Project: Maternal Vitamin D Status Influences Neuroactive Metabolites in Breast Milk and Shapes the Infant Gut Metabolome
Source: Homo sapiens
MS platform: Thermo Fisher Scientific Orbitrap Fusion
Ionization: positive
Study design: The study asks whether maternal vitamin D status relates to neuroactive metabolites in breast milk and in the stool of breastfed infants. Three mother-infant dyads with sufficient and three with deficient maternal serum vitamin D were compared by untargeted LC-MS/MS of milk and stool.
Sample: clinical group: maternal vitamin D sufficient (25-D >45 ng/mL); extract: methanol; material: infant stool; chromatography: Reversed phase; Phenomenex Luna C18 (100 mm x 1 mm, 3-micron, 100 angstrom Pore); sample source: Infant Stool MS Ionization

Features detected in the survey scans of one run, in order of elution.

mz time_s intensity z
343.2268 1129 2.6e4 -
448.2513 1130 1.5e4 -
592.2593 1130 4.8e4 2
423.4305 1130 1.6e4 -
372.3301 1133 6.3e4 -
357.2788 1134 1.3e5 1
375.2891 1134 4.9e4 -
540.3607 1134 2.4e4 -
251.2005 1134 3.3e4 1
371.3010 1135 4.0e4 1
249.1849 1135 1.9e4 -
539.3572 1135 6.8e4 -
582.3813 1136 5.7e4 1
111.5220 1136 2.2e4 -
178.9907 1136 1.7e4 -
301.2161 1136 1.2e5 1
393.2974 1136 9.2e4 1
319.2267 1136 5.9e4 1
400.2514 1138 2.5e4 -
179.1067 1139 4.2e4 1
374.2356 1141 3.7e4 1
577.3727 1141 1.8e4 -
129.0546 1141 9.2e4 -
332.9991 1141 3.7e4 -
360.3625 1141 1.8e4 -
312.3624 1142 4.0e4 1
251.0001 1143 9.4e4 1
372.0658 1143 6.8e4 1
471.9302 1143 2.2e4 -
233.9924 1143 1.6e4 -
376.0597 1143 2.3e4 -
174.9921 1143 1.6e4 -
463.2322 1144 2.4e4 1
473.9272 1144 1.6e4 -
252.1230 1145 4.6e4 -
129.0546 1145 8.0e4 -
358.3680 1145 3.0e4 -
603.3366 1146 2.4e4 1
409.3422 1147 5.0e4 1
129.0546 1147 8.2e4 -
325.2162 1149 7.0e4 1
475.1706 1149 1.6e4 -
129.0546 1151 7.3e4 -
371.3355 1152 2.4e4 -
236.6079 1152 3.9e4 -
395.2922 1153 7.7e4 -
371.3280 1153 6.3e4 -
215.5930 1153 2.3e4 -
597.2697 1153 8.4e4 -
348.1216 1153 5.0e4 1
438.3151 1153 3.2e4 -
238.6059 1153 2.2e4 -
591.8446 1153 1.8e4 -
476.1793 1153 1.7e4 -
362.2725 1154 7.1e4 1
403.2180 1154 6.4e4 2
444.2964 1154 4.7e4 -
463.3274 1154 3.2e4 1
434.3121 1154 2.8e4 1
379.2682 1154 2.3e4 -
419.3014 1154 2.0e4 -
449.3482 1154 1.9e4 1
246.1118 1154 1.9e4 -
583.3593 1154 1.7e4 -
257.6198 1154 5.9e4 2
228.1201 1155 1.2e5 2
402.7149 1155 6.5e4 -
216.6122 1155 4.0e4 -
235.6079 1155 3.3e4 -
207.6068 1155 3.2e4 -
590.8436 1155 2.6e4 -
404.2191 1155 1.2e5 2
395.2327 1155 7.9e4 2
475.1757 1155 6.0e4 -
414.2151 1155 6.0e4 1
405.2167 1155 4.3e4 2
224.5984 1155 1.6e4 -
238.1042 1156 8.3e4 -
598.2730 1156 3.2e4 1
393.2699 1156 2.3e4 -
350.1171 1156 2.1e4 -
254.1184 1156 1.6e4 -
236.6080 1156 4.3e4 -
258.6175 1156 2.6e4 2
582.8579 1156 2.3e4 -
493.1858 1156 1.6e4 -
437.3118 1157 1.2e5 -
121.0648 1157 3.1e4 -
400.2477 1157 1.9e4 -
376.2828 1157 1.8e4 -
221.1536 1157 1.5e4 -
371.3291 1158 6.3e4 -
129.0546 1158 7.5e4 -
376.2783 1159 4.0e4 -
303.2318 1160 3.4e4 -
307.2478 1161 1.9e4 -
223.1693 1161 1.6e4 -
341.2111 1162 2.5e4 1
129.0546 1163 8.8e4 -
387.1929 1166 5.3e4 1
129.0546 1169 9.4e4 -
371.3010 1169 3.9e4 -
317.2110 1170 6.8e4 1
376.2512 1170 3.7e4 -
454.3887 1171 6.0e4 1
112.9669 1171 2.5e4 -
327.2318 1171 1.6e4 -
416.3732 1173 1.1e5 1
426.2612 1174 2.6e4 1
383.3306 1175 2.9e4 -
343.3399 1176 3.4e4 -
159.1492 1176 2.9e4 -
468.3081 1177 4.7e4 1
401.3412 1177 2.8e4 1
475.1707 1177 2.1e4 -
343.2663 1178 2.6e4 -
371.3008 1180 5.9e4 1
209.1900 1180 3.2e4 1
183.1380 1180 2.2e4 -
191.1794 1180 2.0e4 -
284.1155 1181 2.2e4 -
301.2161 1182 1.1e5 1
319.2267 1182 3.2e4 1
460.2689 1183 4.1e4 1
432.2377 1183 4.0e4 1
386.3457 1183 2.8e4 -
385.3423 1185 1.1e5 -
129.0546 1185 9.0e4 -
313.2373 1185 2.6e4 1
428.3813 1186 3.4e4 -
295.1903 1187 6.4e4 1
111.5220 1187 2.5e4 -
175.1117 1187 2.0e4 -
372.3835 1187 1.8e4 -
394.1071 1187 1.7e4 -
217.0852 1187 1.5e4 -
102.0339 1187 2.4e4 -
279.2318 1187 2.2e4 1
183.0805 1189 3.0e4 -
502.3304 1190 1.7e4 -
306.2638 1190 2.3e4 1
635.3778 1191 4.2e4 1
356.2796 1191 1.5e4 -
459.3465 1191 4.9e4 1
508.8299 1192 1.9e4 -
129.0546 1192 8.8e4 -
597.3988 1194 6.6e4 1
443.3000 1194 3.5e4 -
335.2210 1194 2.0e4 -
288.2533 1195 1.5e4 -
582.3814 1195 1.7e4 -
330.2638 1195 1.7e4 -
371.3287 1196 5.0e4 -
371.3008 1198 5.2e4 1
295.2267 1198 8.9e4 1
277.2162 1198 2.8e4 -
420.3551 1198 1.5e4 -
250.1186 1199 3.3e4 -
519.3093 1200 2.7e4 1
419.3517 1201 4.6e4 -
437.3622 1201 4.1e4 1
344.2796 1201 2.2e4 -
401.3412 1202 2.4e4 1
391.1076 1202 1.8e4 -
251.1642 1203 4.5e4 1
279.2318 1204 2.7e4 1
297.2424 1205 3.6e4 -
357.2646 1205 1.6e4 -
371.3006 1205 5.4e4 1
558.3927 1205 2.3e4 1
339.2682 1206 4.7e4 1
487.2374 1206 3.6e4 -
492.2164 1206 3.3e4 -
490.2457 1206 3.3e4 1
445.3091 1207 5.8e4 1
248.1294 1208 3.9e4 -
488.2438 1209 1.6e4 -
503.3146 1209 1.6e4 -
224.1182 1210 1.5e4 -
402.2671 1212 5.9e4 1
219.1743 1212 1.7e4 -
129.0546 1213 9.1e4 -
371.3005 1213 5.2e4 -
301.2161 1215 2.5e4 1
195.1380 1217 3.2e4 -
174.1277 1218 4.7e4 1
219.1128 1218 3.9e4 1
517.2274 1218 2.3e4 1
562.2850 1218 2.1e4 -
534.2538 1219 2.1e4 1
335.2208 1219 1.7e4 1
213.1486 1219 1.7e4 -
411.3579 1220 9.6e4 1
430.2949 1220 2.0e4 1
129.0546 1221 9.2e4 -
406.2950 1222 6.8e4 1
410.2722 1222 4.4e4 -
382.2949 1222 2.9e4 -
639.4091 1222 2.7e4 1
371.3008 1223 5.2e4 -
